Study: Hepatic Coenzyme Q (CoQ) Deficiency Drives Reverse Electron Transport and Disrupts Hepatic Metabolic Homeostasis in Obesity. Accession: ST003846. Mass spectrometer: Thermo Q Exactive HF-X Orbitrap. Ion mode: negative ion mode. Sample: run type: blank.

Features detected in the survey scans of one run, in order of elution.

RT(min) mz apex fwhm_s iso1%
4.11 380.987 5.8e3 13 -
4.11 405.974 5.4e3 10 -
4.11 200.174 5.1e3 13 -
4.11 141.036 5.0e3 10 -
4.13 180.943 3.7e4 22 -
4.13 141.048 3.5e4 32 -
4.13 140.987 3.3e4 8 -
4.13 156.997 1.5e4 33 -
4.13 132.897 1.2e4 13 -
4.13 338.774 7.4e3 32 -
4.20 380.904 8.0e3 8 -
4.20 368.920 7.4e3 32 -
4.20 111.020 5.0e3 35 -
4.26 346.929 4.2e4 41 -
4.26 304.918 3.8e4 16 -
4.26 264.926 3.3e4 14 -
4.26 386.922 3.1e4 11 -
4.26 370.890 3.0e4 14 -
4.26 452.893 2.1e4 11 -
4.26 468.925 1.5e4 11 -
4.26 476.854 1.5e4 10 -
4.26 410.882 1.5e4 13 -
4.26 206.950 1.3e4 17 -
4.26 328.879 1.2e4 14 -
4.26 144.067 1.0e4 54 -
4.26 238.946 9.5e3 8 -
4.26 516.952 9.3e3 10 -
4.26 492.886 9.3e3 8 -
4.26 394.851 8.9e3 11 -
4.26 534.896 8.1e3 11 -
4.26 364.874 7.9e3 8 -
4.26 397.859 7.1e3 16 -
4.26 201.951 6.6e3 26 -
4.26 558.858 6.0e3 13 -
4.28 114.902 4.6e4 10 -
4.28 203.835 4.6e4 10 -
4.28 205.833 4.4e4 10 -
4.28 128.036 4.1e4 8 -
4.28 198.954 3.7e4 11 -
4.28 182.989 3.4e4 24 -
4.28 392.938 3.2e4 17 -
4.28 99.926 3.0e4 13 -
4.28 400.868 2.9e4 20 -
4.28 416.899 2.9e4 16 -
4.28 116.900 2.1e4 8 -
4.28 222.915 1.7e4 16 -
4.28 220.945 1.5e4 23 -
4.28 482.871 1.5e4 14 -
4.28 474.941 1.5e4 13 -
4.28 262.908 1.4e4 17 -
4.28 286.917 1.4e4 19 -
4.28 207.830 1.2e4 10 -
4.28 498.902 1.0e4 17 -
4.28 310.878 1.0e4 14 -
4.28 272.922 9.3e3 29 -
4.28 540.913 9.3e3 14 -
4.28 326.909 8.6e3 24 -
4.28 241.120 8.6e3 35 -
4.28 248.961 8.3e3 24 -
4.28 564.874 6.9e3 13 -
4.28 269.875 6.7e3 18 -
4.28 138.947 6.0e3 11 -
4.28 294.766 5.8e3 6 -
4.28 246.805 5.5e3 11 -
4.28 288.887 5.4e3 10 -
4.28 436.928 5.3e3 20 -
4.31 376.907 5.3e4 16 -
4.31 334.896 4.2e4 16 -
4.31 458.910 2.3e4 16 -
4.31 105.019 1.7e4 8 -
4.31 244.906 1.3e4 15 -
4.31 157.051 1.3e4 39 -
4.31 122.968 7.5e3 14 -
4.31 392.881 7.4e3 18 -
4.31 367.882 7.1e3 19 -
4.31 143.035 6.3e3 8 -
4.31 440.860 5.5e3 12 -
4.34 165.034 2.1e4 9 -
4.34 164.978 2.0e4 12 -
4.34 268.925 1.2e4 22 -
4.34 506.832 6.5e3 11 -
4.34 350.871 5.9e3 8 -
4.34 94.998 5.6e3 13 -
4.36 134.895 2.5e4 12 -
4.36 159.010 1.4e4 18 -
4.36 116.935 1.2e4 31 -
4.36 180.926 1.1e4 19 -
4.36 177.983 9.1e3 46 -
4.36 347.886 8.9e3 17 -
4.36 223.002 8.5e3 19 -
4.36 350.861 7.7e3 21 -
4.36 72.993 7.5e3 9 -
4.36 286.891 6.2e3 15 -
4.36 100.961 5.9e3 30 -
4.36 512.833 5.6e3 18 -
4.39 134.973 5.2e4 23 -
4.39 236.879 4.9e4 59 -
4.39 214.833 1.6e4 30 -
4.39 240.908 1.3e4 20 -
4.39 120.020 1.3e4 37 -
4.39 273.886 1.2e4 16 -
4.39 197.093 1.0e4 26 -
4.39 171.958 9.8e3 50 -
4.39 352.863 9.1e3 18 -
4.39 246.898 8.9e3 28 -
4.39 171.067 7.4e3 43 -
4.39 91.030 7.4e3 54 -
4.39 244.963 6.9e3 23 -
4.39 824.727 6.7e3 17 -
4.39 94.997 6.5e3 62 -
4.39 328.901 6.5e3 21 -
4.39 157.989 6.1e3 16 -
4.39 169.979 5.7e3 30 -
4.39 304.930 5.2e3 21 -
4.39 294.942 4.8e3 15 -
4.41 146.909 5.3e4 45 -
4.41 198.966 4.4e4 23 -
4.41 178.979 4.4e4 34 -
4.41 96.977 4.1e4 30 -
4.41 236.916 4.0e4 20 -
4.41 238.912 3.8e4 20 -
4.41 99.972 3.5e4 27 -
4.41 165.019 2.7e4 34 -
4.41 258.987 2.5e4 42 -
4.41 181.917 2.4e4 12 -
4.41 187.098 2.3e4 26 -
4.41 276.943 2.0e4 32 -
4.41 129.020 1.9e4 18 -
4.41 156.943 1.7e4 6 -
4.41 198.897 1.5e4 24 -
4.41 121.014 1.2e4 9 -
4.41 276.875 1.2e4 18 -
4.41 240.876 1.1e4 21 -
4.41 77.970 1.0e4 35 -
4.41 179.945 1.0e4 17 -
4.41 317.922 9.5e3 24 -
4.41 238.958 9.4e3 15 -
4.41 260.983 9.4e3 38 -
4.41 262.929 9.3e3 28 -
4.41 239.911 8.3e3 11 -
4.41 201.113 7.4e3 17 -
4.41 92.928 7.0e3 36 -
4.41 237.916 6.5e3 21 -
4.41 137.028 6.5e3 30 -
4.41 325.185 5.6e3 45 -
4.41 534.814 5.5e3 21 -
4.41 186.077 5.2e3 12 -
4.41 404.889 5.1e3 13 -
4.44 140.987 3.5e4 9 -
4.44 201.020 1.9e4 33 -
4.44 118.952 1.3e4 34 -
4.44 156.955 1.1e4 18 -
4.44 222.937 1.0e4 42 -
4.44 256.957 9.6e3 27 -
4.44 200.961 8.8e3 19 -
4.44 434.856 7.1e3 15 -
4.44 352.857 6.7e3 15 -
4.44 382.907 6.7e3 12 -
4.44 94.964 6.7e3 53 -
4.44 594.781 6.6e3 9 -
4.44 255.961 6.4e3 24 -
4.44 360.821 6.0e3 11 -
4.44 108.082 5.8e3 26 -
4.44 299.912 5.8e3 15 -
4.44 140.997 5.4e3 18 -
4.44 243.162 5.3e3 15 -
4.47 194.940 1.4e4 30 -
4.47 74.962 8.4e3 26 -
4.47 612.798 7.5e3 21 -
4.47 148.024 6.2e3 40 -
4.49 148.907 2.8e4 23 -
4.49 145.971 1.8e4 34 -
4.49 137.061 1.1e4 67 -
4.49 136.969 7.5e3 12 -
4.49 380.928 6.9e3 13 -
4.49 280.969 6.9e3 18 -
4.49 130.096 6.4e3 41 -
4.49 141.248 5.7e3 25 -
4.49 135.045 5.4e3 26 -
4.51 118.927 1.7e4 18 -
4.51 239.945 1.0e4 43 -
4.54 180.941 2.8e4 21 -
4.54 182.921 2.3e4 27 -
4.54 274.879 1.3e4 23 -
4.54 121.014 1.2e4 16 -
4.54 278.939 8.6e3 29 -
4.54 278.001 6.7e3 24 -
4.56 158.993 2.7e4 28 -
4.56 100.969 2.0e4 27 -
4.56 120.017 1.7e4 41 -
4.56 314.929 1.1e4 41 -
4.56 180.975 7.7e3 19 -
4.56 141.092 7.6e3 10 -
4.56 196.905 6.9e3 26 -
4.56 118.933 6.4e3 45 -
4.56 212.926 6.2e3 18 -
4.56 528.797 5.6e3 19 -
4.59 288.909 4.9e3 15 -
4.61 94.066 5.6e3 30 -
4.64 120.067 7.5e3 8 -
4.66 208.935 5.3e4 23 -
4.66 141.109 2.5e4 19 -
4.66 126.905 2.5e4 31 -
4.66 180.088 1.8e4 12 -
4.66 396.931 8.0e3 42 -
4.66 182.013 6.9e3 13 -
4.66 150.002 5.1e3 11 -
4.69 137.987 6.3e3 40 -
4.69 232.966 5.0e3 17 -
4.71 143.991 3.3e4 18 -
4.71 354.925 9.4e3 59 -
4.74 141.047 4.6e4 35 -
4.74 235.954 3.0e4 59 -
4.74 126.905 3.0e4 8 -
4.74 96.977 2.7e4 30 -
4.74 336.964 2.3e4 45 -
4.74 143.024 9.3e3 17 -
4.74 137.927 6.7e3 38 -
4.74 144.111 6.0e3 46 -
4.74 73.041 5.9e3 34 -
4.74 95.025 5.3e3 20 -
4.74 130.957 4.9e3 20 -
4.76 155.947 3.0e4 54 -
4.76 140.942 8.8e3 14 -
4.76 347.012 8.7e3 32 -
4.76 105.046 7.8e3 60 -
4.76 305.001 7.1e3 26 -
4.76 264.008 7.1e3 35 -
4.76 140.787 5.7e3 14 -
4.76 73.018 5.6e3 68 -
4.76 360.942 5.5e3 21 -
4.78 141.079 2.1e4 57 -
4.78 358.946 1.6e4 45 -
4.78 270.926 9.7e3 26 -
4.78 311.169 6.8e3 69 -
4.78 140.863 5.6e3 9 -
4.80 142.012 3.9e4 24 -
4.80 118.970 2.9e4 134 -
4.80 352.929 1.6e4 26 -
4.80 418.967 8.7e3 17 -
4.80 166.012 7.8e3 34 -
4.80 254.965 7.6e3 16 -
4.80 421.997 6.4e3 11 -
4.80 183.103 5.9e3 34 -
4.80 166.994 4.9e3 10 -
4.83 97.976 2.6e4 93 -
4.83 156.943 2.2e4 20 -
4.83 292.946 1.9e4 26 -
4.83 257.974 1.5e4 26 -
4.83 356.955 1.3e4 30 -
4.83 440.949 9.0e3 53 -
4.83 301.072 8.4e3 42 -
4.83 183.005 8.0e3 46 -
4.83 74.962 6.7e3 17 -
4.83 336.910 5.9e3 37 -
4.83 176.083 5.2e3 55 -
4.83 100.905 5.1e3 12 -
4.83 136.015 4.9e3 18 -
4.85 196.025 5.7e4 8 -
4.85 78.966 5.5e4 7 -
4.85 198.990 5.5e4 7 -
4.85 83.025 5.4e4 155 -
4.85 140.986 4.9e4 15 -
4.85 175.953 3.7e4 14 -
4.85 234.921 3.3e4 18 -
4.85 182.922 3.0e4 33 -
4.85 140.956 2.2e4 30 -
4.85 137.918 1.9e4 61 -
4.85 139.023 1.8e4 10 -
4.85 233.924 1.8e4 50 -
4.85 286.912 1.8e4 24 -
4.85 119.947 1.5e4 32 -
4.85 259.970 1.4e4 9 -
4.85 162.104 1.4e4 12 -
4.85 256.961 1.4e4 28 -
4.85 310.902 1.3e4 27 -
4.85 221.031 1.3e4 10 -
4.85 292.892 1.3e4 20 -
4.85 250.982 1.1e4 28 -
4.85 100.969 1.1e4 6 -
4.85 121.014 1.1e4 10 -
4.85 334.973 1.0e4 13 -
4.85 212.927 9.7e3 13 -
4.85 288.909 8.6e3 20 -
4.85 139.916 8.0e3 17 -
4.85 418.326 8.0e3 47 -
4.85 233.979 7.8e3 63 -
4.85 320.997 7.5e3 37 -
4.85 172.917 6.4e3 22 -
4.85 121.944 6.2e3 18 -
4.85 187.953 5.4e3 19 -
4.85 100.961 5.1e3 6 -
4.88 140.987 5.5e4 7 -
4.88 101.981 5.2e4 47 -
4.88 387.026 5.2e4 120 -
4.88 133.077 3.5e4 89 -
4.88 123.020 2.1e4 20 -
4.88 416.976 2.0e4 29 -
4.88 155.033 1.6e4 69 -
4.88 168.030 1.5e4 10 -
4.88 156.945 1.4e4 28 -
4.88 166.016 9.0e3 64 -
4.88 284.991 8.7e3 58 -
4.88 134.047 7.5e3 26 -
4.88 200.174 6.8e3 27 -
4.88 90.010 6.7e3 33 -
4.88 269.249 6.7e3 51 -
4.88 158.073 6.6e3 23 -
4.88 306.019 6.5e3 25 -
4.88 274.952 6.5e3 15 -
4.88 124.906 6.4e3 56 -
4.88 346.019 5.7e3 17 -
4.90 126.905 3.4e4 12 -
4.90 181.917 3.0e4 29 -
4.90 380.987 1.7e4 40 -
4.90 213.016 1.6e4 21 -
4.90 364.956 1.2e4 35 -
4.90 434.932 1.1e4 34 -
4.90 178.985 1.0e4 27 -
4.90 216.886 8.9e3 14 -
4.90 161.885 6.4e3 47 -
4.90 192.879 5.6e3 17 -
4.92 210.932 2.1e4 49 -
4.92 164.929 1.1e4 30 -
4.92 132.953 1.0e4 15 -
4.94 98.907 1.2e4 27 -
4.97 224.024 2.9e4 126 -
4.97 340.995 2.6e4 64 -
4.97 180.942 2.4e4 14 -
4.97 237.949 2.1e4 17 -
4.97 298.984 1.5e4 46 -
4.97 300.002 1.4e4 34 -
4.97 171.028 1.1e4 90 -
4.97 315.927 7.9e3 13 -
4.97 235.979 7.2e3 18 -
4.97 492.963 6.9e3 39 -
4.97 111.020 5.8e3 27 -
4.97 337.236 5.4e3 11 -
4.97 322.945 4.9e3 13 -
4.99 140.925 2.4e4 10 -
4.99 313.931 1.7e4 30 -
4.99 143.024 7.5e3 9 -
4.99 157.006 6.3e3 29 -
4.99 294.180 6.2e3 12 -
4.99 234.158 6.0e3 11 -
4.99 186.150 5.1e3 16 -
4.99 100.905 4.9e3 16 -
5.02 214.135 8.4e3 65 -
5.02 197.902 8.2e3 64 -
5.02 182.010 7.1e3 33 -
5.04 86.000 9.3e3 56 -
5.04 249.100 5.3e3 17 -
5.07 141.092 5.8e3 10 -
5.11 124.008 5.0e4 24 -
5.11 126.905 2.7e4 8 -
5.11 96.009 1.8e4 113 -
5.11 180.943 1.5e4 19 -
5.11 221.082 1.0e4 14 -
5.11 516.936 7.6e3 26 -
5.11 182.013 6.2e3 14 -
5.11 121.014 5.7e3 14 -
5.11 140.943 5.6e3 7 -
5.14 143.108 5.7e4 119 -
5.14 282.953 6.1e3 22 -
5.14 100.961 5.9e3 10 -
5.14 370.890 5.0e3 7 -
5.16 135.045 5.6e3 38 -
5.18 158.939 5.0e4 69 -
5.18 143.991 4.5e4 50 -
5.18 216.944 2.5e4 44 -
5.18 132.896 1.1e4 36 -
5.18 236.977 7.1e3 47 -
5.21 105.990 1.3e4 17 -
5.21 374.970 1.2e4 49 -
5.23 141.109 2.5e4 7 -
5.23 210.932 1.5e4 13 -
5.23 134.838 1.1e4 11 -
5.23 134.951 6.1e3 24 -
5.26 196.902 4.9e4 60 -
5.26 182.922 3.7e4 39 -
5.26 422.998 3.2e4 65 -
5.26 456.973 2.4e4 13 -
5.26 462.990 1.6e4 52 -
5.26 96.970 1.5e4 58 -
5.26 178.986 1.2e4 38 -
5.26 80.917 1.0e4 98 -
5.26 78.919 9.9e3 48 -
5.26 161.885 9.6e3 7 -
5.26 574.968 8.9e3 37 -
5.26 522.945 8.7e3 14 -
5.26 231.019 7.8e3 37 -
5.26 187.061 7.6e3 23 -
5.26 235.979 7.5e3 24 -
5.26 140.951 7.4e3 20 -
5.26 183.103 7.3e3 56 -
5.26 196.904 7.1e3 24 -
5.26 388.917 6.2e3 32 -
5.26 486.952 6.2e3 19 -
5.26 457.999 5.8e3 17 -
5.26 124.906 5.7e3 16 -
